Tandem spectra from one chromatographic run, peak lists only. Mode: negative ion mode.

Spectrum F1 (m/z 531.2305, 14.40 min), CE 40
strong (>30%): 54.9111 104.8797 106.9829 230.0971 298.1181 302.3006

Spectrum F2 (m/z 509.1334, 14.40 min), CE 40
strong (>30%): 116.9291
medium (5-30%): 56.9851 154.9478 266.7891 278.1244 278.8499 386.8496

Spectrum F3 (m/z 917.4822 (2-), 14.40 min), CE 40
strong (>30%): 290.0891 917.4822
medium (5-30%): 1544.8678 1545.8645
weak (<5%): 126.0562 138.0564 142.0509 150.0564 154.0515 168.0660 170.0454 176.8953 291.0916 302.2725 302.3051 513.7109 556.0229 581.1843 888.6359 923.8066 1253.7567 1567.9407

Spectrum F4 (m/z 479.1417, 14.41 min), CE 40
strong (>30%): 78.9594 253.2182 254.2214
medium (5-30%): 116.9292 224.0710 234.9879 242.0797 265.9386 287.0957 302.3070 435.1336 479.1404
weak (<5%): 51.9573 115.9213

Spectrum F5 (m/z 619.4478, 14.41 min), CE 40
strong (>30%): 59.0141 72.9652 78.9595 125.0036 162.9123 175.2059 297.2434 302.2941

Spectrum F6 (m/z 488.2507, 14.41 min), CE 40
strong (>30%): 99.9263 116.9287 130.0179 131.0140 208.9234 302.2986 356.2291 444.2422 488.2501
medium (5-30%): 213.9111 228.9716 351.4214

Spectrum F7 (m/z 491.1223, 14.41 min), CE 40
strong (>30%): 302.3021 491.1219
medium (5-30%): 142.9251 216.9404 239.2203 259.3027 277.9196

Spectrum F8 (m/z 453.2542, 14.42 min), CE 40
strong (>30%): 59.0140
medium (5-30%): 54.0743 78.9595 115.9219 149.0112 299.2899 393.2308

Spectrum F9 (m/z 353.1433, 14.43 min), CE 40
strong (>30%): 99.9261 115.9212 116.9290 353.1438
medium (5-30%): 211.0446 225.0600
weak (<5%): 77.9958 100.9344 197.0280 302.3040 336.7180

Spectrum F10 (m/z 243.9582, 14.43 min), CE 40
strong (>30%): 141.9290 142.9254 243.9584
medium (5-30%): 65.9631 143.9252 227.1830
weak (<5%): 97.9202

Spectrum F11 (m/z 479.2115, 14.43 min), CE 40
strong (>30%): 116.9290 253.2180 254.2216 479.2114
medium (5-30%): 66.8987 78.9594 224.9629 381.2206 421.1198 435.1346 461.1984

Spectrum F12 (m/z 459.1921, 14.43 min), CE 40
strong (>30%): 154.9480 399.1696
medium (5-30%): 78.9591 152.9970 172.9585 214.9141 270.9244 314.3150 441.1314
weak (<5%): 77.9966

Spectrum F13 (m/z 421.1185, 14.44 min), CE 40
strong (>30%): 339.2003 421.1188
medium (5-30%): 99.9263 177.9034 183.0124 233.9123 234.9201 236.8625 237.8702 251.9228 261.9434 302.2924 403.1093 406.0968
weak (<5%): 235.8902 236.8980 237.9000 238.8786 246.9202 253.8656 275.9622 289.9748

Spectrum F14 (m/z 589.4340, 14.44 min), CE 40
strong (>30%): 253.2182
medium (5-30%): 177.9659 286.2797 302.3011
weak (<5%): 73.0729 96.0187 114.0691

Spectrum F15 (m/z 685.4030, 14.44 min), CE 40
strong (>30%): 363.1496 381.1602 625.3806
medium (5-30%): 75.0720 78.9594 101.1407 302.2818 475.6724 625.1901

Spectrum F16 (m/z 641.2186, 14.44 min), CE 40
strong (>30%): 78.9594 196.0387 397.1757
medium (5-30%): 51.9867 104.8909 140.0132 214.0479 222.9819 255.0077 288.9789 330.9867 379.7218 396.1794

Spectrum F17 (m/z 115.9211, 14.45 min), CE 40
strong (>30%): 99.9261 115.9210
weak (<5%): 100.9263

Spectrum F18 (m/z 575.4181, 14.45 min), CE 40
strong (>30%): 253.2182

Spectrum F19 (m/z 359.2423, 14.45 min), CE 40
strong (>30%): 105.0178 253.2178 302.2902
medium (5-30%): 127.1148 149.1478 275.9160 282.8236

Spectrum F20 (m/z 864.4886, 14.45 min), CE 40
strong (>30%): 339.2004
medium (5-30%): 183.0126

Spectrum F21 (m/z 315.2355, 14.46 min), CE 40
strong (>30%): 78.9594 302.3077 315.2354
medium (5-30%): 105.8969

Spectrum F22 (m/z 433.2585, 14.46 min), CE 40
strong (>30%): 78.9593 105.0181 116.9287 152.9964 283.2444 327.2344
medium (5-30%): 202.9494 386.6899

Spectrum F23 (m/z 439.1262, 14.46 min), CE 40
strong (>30%): 99.9262 375.1646 439.1263
medium (5-30%): 115.9212 183.0126 218.9760 339.2000
weak (<5%): 282.9384 303.2337

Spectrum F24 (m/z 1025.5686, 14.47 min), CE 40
strong (>30%): 78.9592 303.2338 327.2349 500.2803 524.2793
medium (5-30%): 105.0084 140.0130 142.8847 166.1571 196.0387 214.0505 283.2451 302.2980 589.3234
weak (<5%): 132.8384

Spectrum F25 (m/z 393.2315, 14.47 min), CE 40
strong (>30%): 149.0091 303.1826 361.2057 379.2157 393.2332
medium (5-30%): 55.0618 167.0203 183.0145 195.8970 319.1749 339.2018

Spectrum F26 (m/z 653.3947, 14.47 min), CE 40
strong (>30%): 154.9480 399.1721
medium (5-30%): 71.0255 77.9242 78.9592 172.9583 174.2109 199.1214 264.7154 302.2747 328.2347 571.2899 612.5217

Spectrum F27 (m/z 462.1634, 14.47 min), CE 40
strong (>30%): 115.9212 116.9291 462.1607
medium (5-30%): 103.0327 164.8963 203.0308 352.9111

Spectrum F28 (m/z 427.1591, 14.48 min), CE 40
strong (>30%): 99.9262 115.9211 116.9289
medium (5-30%): 100.9336 168.9634 182.9792 395.1736 423.1274 427.1528
weak (<5%): 239.0023 409.1493

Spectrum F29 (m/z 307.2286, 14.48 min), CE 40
strong (>30%): 307.2286
weak (<5%): 54.0016 96.9604 129.9062 175.0211 253.2170 302.2758

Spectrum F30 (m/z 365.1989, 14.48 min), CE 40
strong (>30%): 120.9775
medium (5-30%): 100.0519 119.9811 138.9880 302.2811 365.2020

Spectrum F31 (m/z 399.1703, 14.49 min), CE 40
strong (>30%): 154.9479
medium (5-30%): 172.9586 399.1705
weak (<5%): 381.1602 383.1387

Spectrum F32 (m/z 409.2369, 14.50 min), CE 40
strong (>30%): 59.0141 283.2441 327.2335 409.2370
medium (5-30%): 78.9594 152.9968 229.1972 302.3123
weak (<5%): 145.0625 302.2720 303.2367 327.1891 337.8694 349.2251 352.2427 365.6712

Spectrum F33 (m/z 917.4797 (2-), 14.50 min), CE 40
strong (>30%): 917.4818
medium (5-30%): 126.0563 154.0515 290.0890 1544.8715 1545.8691
weak (<5%): 138.0567 142.0513 168.0676 170.0466 171.0004 229.3654 291.0909 302.3078 409.1507 581.1888 1253.7712

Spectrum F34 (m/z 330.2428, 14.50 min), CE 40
strong (>30%): 286.2542 330.2432
medium (5-30%): 59.0141 61.0182 232.2067 284.2477 285.2501
weak (<5%): 60.0174 69.0347 112.9606 138.8313 156.0959 168.1411 179.1728 230.2004 231.2040 302.2838

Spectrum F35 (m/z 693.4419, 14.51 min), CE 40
strong (>30%): 120.9773 327.2342 365.2008
medium (5-30%): 59.0141 138.9883 283.2435 302.3014
weak (<5%): 119.9813 141.1827 219.0458 229.1963 307.3831 347.1920 364.2067 642.1786

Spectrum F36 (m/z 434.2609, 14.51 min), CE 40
strong (>30%): 105.0176 284.2462 302.3064 328.2384
medium (5-30%): 149.1271 250.1132 308.2508

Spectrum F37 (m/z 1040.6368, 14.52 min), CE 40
strong (>30%): 1040.6355
medium (5-30%): 302.2857 327.2365
weak (<5%): 246.0648 283.2453 773.2175 1030.0530

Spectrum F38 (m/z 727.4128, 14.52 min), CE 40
strong (>30%): 154.9480 399.1699
medium (5-30%): 172.9579 283.2423 327.2341
weak (<5%): 149.8170 281.1767 300.1045 381.1610

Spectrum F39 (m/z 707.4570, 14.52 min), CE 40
strong (>30%): 134.9932 283.2451 302.2805 327.2339 379.2165
medium (5-30%): 70.0586 101.1360 365.2004 624.9869 630.3861

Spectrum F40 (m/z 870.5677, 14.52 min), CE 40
strong (>30%): 303.2337 327.2338 528.3108
medium (5-30%): 78.9594 224.0699 283.2441 552.3123
weak (<5%): 152.9966 168.0435 229.1974 242.0808 259.2454 302.2972

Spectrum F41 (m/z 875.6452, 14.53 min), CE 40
strong (>30%): 283.2447 327.2336
medium (5-30%): 209.1044 302.2741 302.3068
weak (<5%): 80.9614 112.8764 119.0777 172.9451 384.9799

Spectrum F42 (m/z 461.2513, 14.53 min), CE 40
strong (>30%): 133.0095 283.2444 327.2328
medium (5-30%): 73.9608 119.1614 132.0135 264.7846 284.2499 327.3934 328.2359 405.7783

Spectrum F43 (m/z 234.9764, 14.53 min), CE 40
strong (>30%): 59.0141
weak (<5%): 148.9397 190.9865 207.9525 234.9754

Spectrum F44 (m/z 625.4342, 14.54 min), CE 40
strong (>30%): 303.2336
medium (5-30%): 59.0140 259.2436 381.1603
weak (<5%): 363.1501

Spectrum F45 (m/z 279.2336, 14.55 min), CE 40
strong (>30%): 279.2338
weak (<5%): 69.8077

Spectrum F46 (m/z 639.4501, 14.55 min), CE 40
strong (>30%): 303.2336
medium (5-30%): 259.2442 363.1474 395.1763
weak (<5%): 59.0140 302.2885

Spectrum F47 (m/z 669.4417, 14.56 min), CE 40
strong (>30%): 120.9776 303.2337 365.2006
medium (5-30%): 138.9884 364.2077
weak (<5%): 56.0220 59.0142 63.0561 176.9790 259.2444

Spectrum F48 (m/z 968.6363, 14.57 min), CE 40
strong (>30%): 968.6355
medium (5-30%): 303.2329
weak (<5%): 101.1396 133.0311 185.8186 224.2387 259.2435 302.2821 304.2379 425.2596 446.2404

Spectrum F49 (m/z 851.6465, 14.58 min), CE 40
strong (>30%): 303.2336
medium (5-30%): 259.2443
weak (<5%): 59.0140 303.1917 303.2739

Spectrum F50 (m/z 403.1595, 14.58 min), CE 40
strong (>30%): 99.9262 115.9211 116.9290 403.1594
weak (<5%): 100.9339 127.9581 253.0182 385.1496 399.1279

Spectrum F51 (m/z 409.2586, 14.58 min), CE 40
strong (>30%): 78.9594 105.0176 152.9965 303.2338
medium (5-30%): 59.0141 104.0209 259.2454 304.2358
weak (<5%): 63.9004 73.0847 88.0420 91.0726 154.0014 319.3079 362.1127

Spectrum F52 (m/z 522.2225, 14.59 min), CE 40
strong (>30%): 78.9594 152.9964 435.2525
medium (5-30%): 96.9699 277.9996 302.2837 391.1972 504.2120
weak (<5%): 171.0082 218.0318 342.1988 390.1995 408.2087 409.2073

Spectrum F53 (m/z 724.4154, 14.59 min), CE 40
strong (>30%): 303.2341 724.4147
medium (5-30%): 59.0141 172.9578 304.2372 479.1924 480.1946
weak (<5%): 226.2102 302.2837 307.1058

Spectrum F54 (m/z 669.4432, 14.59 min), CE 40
strong (>30%): 120.9774 303.2336 365.2007
medium (5-30%): 119.9813 138.9881 302.2843 364.2047
weak (<5%): 53.9369 115.9136

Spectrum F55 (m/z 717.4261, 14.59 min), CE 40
strong (>30%): 168.9636 303.2335 413.1861
medium (5-30%): 154.9477 186.9747
weak (<5%): 149.1290 191.0962 208.9856 302.2836 363.1479 381.1601 397.1558 522.6876

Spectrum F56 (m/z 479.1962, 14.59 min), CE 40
strong (>30%): 59.0141 116.9292 303.2338
medium (5-30%): 90.9337 115.9213 175.0233 233.9913 234.9873 237.8685 251.9226 259.2453 261.9461 420.1866 421.1181
weak (<5%): 165.8313 172.9467 208.9930 233.9108 234.9197 245.0931 246.9198

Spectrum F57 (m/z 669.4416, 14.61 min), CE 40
strong (>30%): 120.9774 303.2338 365.2006
medium (5-30%): 119.9813 138.9885 302.3023
weak (<5%): 97.9742 209.0667 304.2369 347.1907 364.2061 504.1820 587.7050

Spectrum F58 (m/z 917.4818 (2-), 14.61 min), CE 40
strong (>30%): 917.4818
medium (5-30%): 126.0566 290.0892 1544.8760 1545.8657
weak (<5%): 129.5218 138.0560 138.0793 139.9576 142.0515 150.0567 154.0510 168.0674 170.0466 229.3652 229.4911 265.0903 291.0929 302.2740 302.3140 308.2974 581.1854

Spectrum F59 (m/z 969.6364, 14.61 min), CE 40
strong (>30%): 969.6356
medium (5-30%): 302.2830 303.2336 304.2363 683.4109
weak (<5%): 108.0469 108.8465 259.2472 324.1507 358.2235 381.8371 651.3753 665.3916 837.0154 892.7205

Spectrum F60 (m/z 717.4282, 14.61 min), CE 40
strong (>30%): 168.9635 413.1864
medium (5-30%): 154.9478 186.9751 303.2334
weak (<5%): 129.9045 298.0639 302.2985 381.1622 393.8213 515.2859 641.4723 654.9711 676.9913

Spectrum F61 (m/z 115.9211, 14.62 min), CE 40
strong (>30%): 99.9261 115.9211
weak (<5%): 100.9262

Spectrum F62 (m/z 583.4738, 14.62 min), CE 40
strong (>30%): 103.1038 256.8311 302.2774 302.3114 347.1653 460.9984

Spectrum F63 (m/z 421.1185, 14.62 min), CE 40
strong (>30%): 251.9229 421.1184
medium (5-30%): 99.9259 233.9112 234.9199 235.8905 236.8621 236.8988 237.8706 261.9436 302.2932 403.1084 406.0960
weak (<5%): 172.9421 177.9026 208.9949 237.9090 246.9207 253.8659 266.0529 275.9598 407.2059

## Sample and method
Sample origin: Mus musculus
Mass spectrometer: Thermo Q Exactive HF hybrid Orbitrap
Study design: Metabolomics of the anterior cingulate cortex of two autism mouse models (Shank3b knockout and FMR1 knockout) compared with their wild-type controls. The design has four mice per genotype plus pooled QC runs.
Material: anterior cingulate cortex
Genotype: Shank3b knockout
Sample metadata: treatment: KO
Project: Metabolic analysis of Anterior Cingulate Cortex in two Autism Spectrum Disorder mouse models
Repository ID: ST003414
